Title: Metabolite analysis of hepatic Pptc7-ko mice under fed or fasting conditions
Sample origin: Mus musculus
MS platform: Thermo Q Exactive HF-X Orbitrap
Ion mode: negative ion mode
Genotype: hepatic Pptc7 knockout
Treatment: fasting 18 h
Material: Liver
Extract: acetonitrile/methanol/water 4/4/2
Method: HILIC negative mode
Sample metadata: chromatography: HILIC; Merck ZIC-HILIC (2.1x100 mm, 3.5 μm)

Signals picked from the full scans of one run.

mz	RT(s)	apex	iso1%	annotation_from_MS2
330.901	703	2.8e7	14
390.868	703	9.6e6	21
408.878	703	9.5e6	20
253.923	703	8.9e6	19
348.912	703	8.0e6	14
294.880	703	6.2e6	-
372.857	703	5.7e6	21
194.905	704	2.0e7	-
189.051	704	8.0e6	7
269.518	705	1.5e7	19
462.066	705	9.1e6	16	C14H18N5O11P [M-H]-
230.529	705	3.6e7	16
259.022	705	1.2e7	7
308.507	705	7.5e6	27
310.902	705	7.0e6	-
292.891	706	5.9e6	-
235.953	707	1.2e7	-
232.924	707	2.4e7	-
313.931	707	8.4e6	-
146.965	708	8.2e6	-
611.145	709	3.1e7	25
173.957	709	6.1e6	14
172.957	709	5.7e7	-
232.979	709	9.5e6	-
305.068	710	6.0e7	26
154.946	710	8.6e6	-
649.100	710	1.3e7	23
324.046	711	1.8e7	22
343.024	711	6.8e6	21
154.061	712	8.6e6	7	C6H9N3O2 [M-H]-
162.939	712	5.9e6	-
309.087	714	9.5e6	10
347.043	714	6.2e6	10
159.964	716	6.0e6	3
157.116	716	6.5e6	5
352.945	717	5.3e7	9
450.922	717	3.0e7	-
452.919	717	8.6e6	11
156.990	718	6.7e8	4
548.899	718	1.1e7	13
142.974	718	6.8e6	-
254.967	719	3.3e7	7
354.942	720	1.1e7	-
434.947	720	9.2e6	10
336.971	722	1.3e7	9
289.140	723	6.0e6	12
238.993	727	1.6e7	7
418.974	727	5.6e6	13
320.997	728	1.8e7	9
403.000	728	1.0e7	10
140.907	728	9.4e6	4
127.000	728	6.9e6	-
143.990	729	8.2e6	-
141.016	730	7.2e8	4
223.019	730	6.8e7	6
305.023	730	4.1e7	9
387.026	730	2.0e7	11
469.029	730	5.7e6	14
124.001	730	7.3e6	4
141.123	733	8.4e6	4
253.086	749	1.3e7	8	C8H17N2O5S-
140.011	772	6.2e7	-
78.958	773	1.4e7	-
217.989	773	8.7e6	-
295.966	773	6.4e6	-
222.014	773	5.9e6	-
313.931	855	2.3e7	-
235.953	856	1.9e7	1
242.079	856	1.4e7	8	C7H17NO6P-
168.042	856	9.6e6	4	C4H11NO4P-
391.908	917	1.0e7	-
154.947	951	1.8e7	-
234.921	951	1.1e7	-
370.868	961	3.7e7	26
292.891	961	3.9e7	-
430.835	961	1.3e7	-
508.812	961	8.3e6	37
208.934	962	1.1e7	-
312.898	982	7.6e6	-
292.946	986	1.5e7	-
372.865	986	6.6e6	-
310.902	987	5.3e7	-
233.924	987	1.5e7	-
293.891	987	7.7e6	-
156.000	987	9.8e6	-
232.924	1012	1.0e8	-
174.954	1012	1.1e7	-
173.957	1012	1.5e7	-
311.901	1012	1.1e7	-
286.912	1012	6.2e6	-
145.097	1037	4.2e7	7
131.082	1037	2.8e7	6
155.001	1054	1.8e8	-
172.957	1054	1.5e8	-
232.978	1092	2.8e7	-
156.998	1117	6.8e6	-
94.980	1118	2.6e7	-
172.957	1327	5.9e7	-
370.868	1328	7.0e7	25
430.835	1328	1.4e7	32
232.978	1328	9.0e6	-
173.957	1328	6.1e6	16
232.924	1330	3.3e8	-
310.902	1330	2.1e8	-
292.891	1330	1.8e8	-
292.946	1330	5.5e7	-
233.924	1330	4.9e7	11
311.901	1330	4.3e7	-
293.891	1330	3.7e7	-
234.921	1330	3.5e7	-
255.233	1330	3.0e7	-
312.898	1330	2.9e7	-
294.888	1330	2.4e7	-
434.861	1330	1.7e7	26
154.946	1330	1.2e7	-
372.865	1330	1.2e7	18
293.945	1330	7.9e6	12
352.858	1330	7.2e6	26
572.805	1330	6.2e6	39
294.942	1330	5.7e6	-
283.264	1335	1.8e7	-
112.985	1337	8.9e6	-
82.953	1338	1.1e7	-
374.894	1359	7.3e6	24
314.928	1370	1.1e7	-
146.965	1372	6.7e7	-
143.990	1372	8.2e6	-
